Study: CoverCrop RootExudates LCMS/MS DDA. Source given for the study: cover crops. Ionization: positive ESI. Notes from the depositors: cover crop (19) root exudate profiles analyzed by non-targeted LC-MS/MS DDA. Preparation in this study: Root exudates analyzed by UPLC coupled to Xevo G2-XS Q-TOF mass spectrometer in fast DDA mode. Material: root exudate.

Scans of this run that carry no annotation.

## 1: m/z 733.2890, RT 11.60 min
733.2963 | 100.0%; 281.1909 | 13.9%; 453.1172 | 7.7%; 211.1117 | 2.7%; 282.1915 | 2.0%
267.0220 | 1.8%; 715.4703 | 1.1%; 212.1147 | 1.0%; 395.0782 | 1.0%; 333.1430 | 0.9%

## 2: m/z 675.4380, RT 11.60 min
635.3670 | 100.0%; 635.3965 | 70.3%; 635.3444 | 47.4%; 634.3384 | 40.7%; 398.1703 | 35.9%
400.2720 | 35.9%; 313.1735 | 32.5%; 583.3511 | 29.7%; 634.4333 | 29.7%; 189.0954 | 27.9%

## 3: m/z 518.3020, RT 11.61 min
318.1458 | 100.0%; 227.1526 | 33.9%; 477.3428 | 22.6%; 501.2940 | 22.6%; 502.2448 | 19.2%
183.0591 | 18.7%; 336.1576 | 18.7%; 337.1765 | 16.2%; 408.1944 | 15.7%; 179.1125 | 15.2%

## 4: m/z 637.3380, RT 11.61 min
341.1707 | 100.0%; 175.1333 | 25.8%; 353.1705 | 24.2%; 365.1097 | 23.9%; 186.1335 | 23.1%
523.3676 | 17.8%; 597.3794 | 16.3%; 367.1462 | 14.4%; 529.3033 | 13.6%; 175.1468 | 13.3%

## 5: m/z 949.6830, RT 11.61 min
668.4369 | 100.0%; 668.4587 | 72.2%; 669.4474 | 46.4%; 949.6944 | 25.8%; 669.4772 | 16.5%
101.0609 | 13.0%; 210.1469 | 8.7%; 938.3560 | 7.5%; 196.1290 | 6.1%; 329.1910 | 5.5%

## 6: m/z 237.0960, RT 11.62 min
207.0789 | 100.0%; 222.1058 | 72.8%; 221.1034 | 25.7%; 209.0953 | 19.6%; 193.0945 | 18.5%
221.0925 | 18.0%; 194.1119 | 15.6%; 223.1033 | 15.0%; 193.1053 | 14.2%; 208.0842 | 13.4%

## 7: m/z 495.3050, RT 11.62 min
495.3101 | 100.0%; 211.1099 | 79.8%; 177.1129 | 52.3%; 263.0658 | 46.6%; 283.1797 | 44.7%
478.3622 | 43.7%; 436.1205 | 41.8%; 159.0858 | 40.9%; 196.1633 | 39.0%; 211.1191 | 38.0%

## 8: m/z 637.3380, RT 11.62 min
637.3428 | 100.0%; 341.1710 | 11.5%; 133.1072 | 2.7%; 338.1411 | 2.1%; 169.0461 | 2.1%
175.1287 | 2.0%; 326.0890 | 2.0%; 357.1846 | 2.0%; 395.1661 | 2.0%; 357.1624 | 1.8%

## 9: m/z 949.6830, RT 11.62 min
668.4476 | 100.0%; 669.4426 | 35.9%; 949.6772 | 33.0%; 101.0614 | 19.8%; 668.4796 | 9.9%
210.1546 | 9.5%; 541.3538 | 7.0%; 426.3089 | 5.9%; 796.4168 | 5.6%; 276.1964 | 5.2%

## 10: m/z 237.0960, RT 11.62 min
207.0814 | 100.0%; 222.1077 | 47.9%; 221.1046 | 44.3%; 194.0705 | 23.3%; 221.0932 | 20.0%
223.1107 | 14.0%; 195.1219 | 13.2%; 209.0950 | 13.1%; 219.1184 | 9.8%; 195.0891 | 9.2%

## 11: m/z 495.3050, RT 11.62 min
294.1765 | 100.0%; 283.1842 | 59.5%; 273.0974 | 48.1%; 455.3163 | 48.1%; 211.1219 | 45.3%
477.3253 | 40.6%; 177.1138 | 36.7%; 461.2849 | 35.9%; 428.2353 | 34.0%; 283.1675 | 27.4%

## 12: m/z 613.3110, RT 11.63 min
335.1614 | 100.0%; 336.1658 | 12.9%

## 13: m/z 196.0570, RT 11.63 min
153.0698 | 100.0%; 152.0629 | 48.5%; 167.0857 | 43.2%; 154.0781 | 19.8%; 168.0908 | 17.9%
181.0628 | 15.3%; 181.0752 | 11.3%; 165.0703 | 10.7%; 154.0676 | 7.7%; 141.0737 | 7.7%

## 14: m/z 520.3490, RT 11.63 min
108.0938 | 100.0%; 481.3384 | 81.4%; 261.0649 | 80.0%; 479.2957 | 72.5%; 239.1306 | 66.7%
250.1704 | 66.7%; 449.2651 | 65.4%; 475.3909 | 58.7%; 355.0964 | 57.3%; 210.9988 | 53.3%

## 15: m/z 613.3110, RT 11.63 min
335.1614 | 100.0%; 336.1655 | 12.1%

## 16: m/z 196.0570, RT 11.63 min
153.0699 | 100.0%; 167.0863 | 38.2%; 152.0607 | 38.1%; 181.0682 | 25.4%; 182.0704 | 17.1%
152.0703 | 16.3%; 168.0953 | 10.5%; 168.0854 | 7.4%; 141.0657 | 6.7%; 181.0597 | 6.3%

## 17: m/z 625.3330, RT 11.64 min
327.1325 | 100.0%; 327.1459 | 94.3%; 295.1646 | 90.2%; 209.1001 | 59.3%; 313.1915 | 48.1%
314.1839 | 47.1%; 212.1191 | 45.1%; 392.7333 | 44.0%; 584.4359 | 43.0%; 371.1727 | 42.0%

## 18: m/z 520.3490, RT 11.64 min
291.9351 | 100.0%; 250.1793 | 90.3%; 321.2361 | 83.9%; 461.3671 | 75.8%; 115.0744 | 69.3%
281.1911 | 69.3%; 363.1631 | 66.1%; 222.1871 | 61.3%; 366.2118 | 61.3%; 238.0330 | 59.7%

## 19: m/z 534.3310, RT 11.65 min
237.1275 | 100.0%; 534.3268 | 22.2%; 238.1288 | 17.4%; 493.2968 | 11.3%; 499.3757 | 4.7%

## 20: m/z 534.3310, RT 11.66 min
237.1265 | 100.0%; 534.3252 | 13.1%; 238.1312 | 11.9%; 493.2826 | 8.4%; 450.1720 | 7.3%
507.3362 | 4.6%; 306.2428 | 4.2%

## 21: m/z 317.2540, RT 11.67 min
93.0715 | 100.0%; 135.1180 | 53.7%; 149.1403 | 53.7%; 81.0706 | 47.8%; 69.0691 | 41.9%
163.1501 | 39.0%; 163.1583 | 36.9%; 159.1197 | 35.3%; 107.0863 | 30.9%; 134.1025 | 27.9%

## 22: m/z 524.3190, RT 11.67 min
268.2356 | 100.0%; 358.2068 | 72.1%; 484.3551 | 66.3%; 220.0554 | 65.1%; 87.0487 | 59.3%
240.1881 | 58.1%; 148.1184 | 52.3%; 271.8943 | 51.2%; 400.1533 | 51.2%; 207.0068 | 50.0%

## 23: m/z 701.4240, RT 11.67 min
701.4316 | 100.0%; 263.1924 | 11.9%; 443.2785 | 10.2%; 628.9336 | 9.4%; 683.4588 | 8.6%
453.1296 | 8.5%; 133.0904 | 7.6%; 313.1811 | 7.0%; 337.1817 | 6.6%; 311.1338 | 6.5%

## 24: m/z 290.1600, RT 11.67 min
276.1750 | 100.0%; 248.1498 | 67.5%; 207.0357 | 57.8%; 160.0928 | 56.6%; 220.1143 | 50.6%
208.1311 | 42.2%; 203.9050 | 36.1%; 111.0868 | 35.0%; 242.2500 | 35.0%; 121.0700 | 33.7%

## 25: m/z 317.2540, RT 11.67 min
154.9792 | 100.0%; 121.1064 | 83.7%; 203.1052 | 74.6%; 232.1475 | 65.7%; 163.0753 | 64.2%
182.0645 | 55.2%; 109.0980 | 53.5%; 163.1470 | 50.7%; 151.0753 | 49.2%; 246.1416 | 49.2%

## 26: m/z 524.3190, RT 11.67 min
211.1401 | 100.0%; 288.1655 | 83.3%; 387.2292 | 63.9%; 437.9113 | 59.7%; 297.1757 | 56.9%
497.2886 | 56.9%; 262.1193 | 55.6%; 174.1379 | 52.8%; 485.2496 | 50.0%; 211.1077 | 48.6%

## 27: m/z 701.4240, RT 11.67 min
701.4326 | 100.0%; 356.1859 | 16.0%; 299.1943 | 13.5%; 279.1906 | 10.4%; 167.1385 | 10.2%
615.9992 | 9.9%; 451.1715 | 9.5%; 382.3021 | 8.8%; 427.1946 | 8.3%; 402.2274 | 8.1%

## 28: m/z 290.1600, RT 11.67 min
260.1655 | 100.0%; 247.1243 | 64.8%; 207.1041 | 61.5%; 221.1194 | 52.7%; 244.2097 | 50.5%
205.1224 | 47.2%; 151.1200 | 41.8%; 275.8946 | 41.8%; 137.0658 | 40.6%; 262.1507 | 39.5%

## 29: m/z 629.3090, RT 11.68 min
281.1969 | 100.0%; 612.4813 | 89.0%; 234.1742 | 48.0%; 89.0620 | 42.0%; 304.1397 | 42.0%
279.1760 | 41.0%; 299.2084 | 39.0%; 178.1130 | 37.0%; 278.1625 | 34.0%; 590.2973 | 34.0%

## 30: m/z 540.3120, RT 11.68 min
465.2687 | 100.0%; 256.2693 | 92.7%; 283.2715 | 88.2%; 222.1124 | 83.8%; 124.1182 | 79.4%
139.0529 | 75.0%; 177.1132 | 75.0%; 393.2692 | 66.2%; 279.1772 | 64.7%; 211.1147 | 61.7%
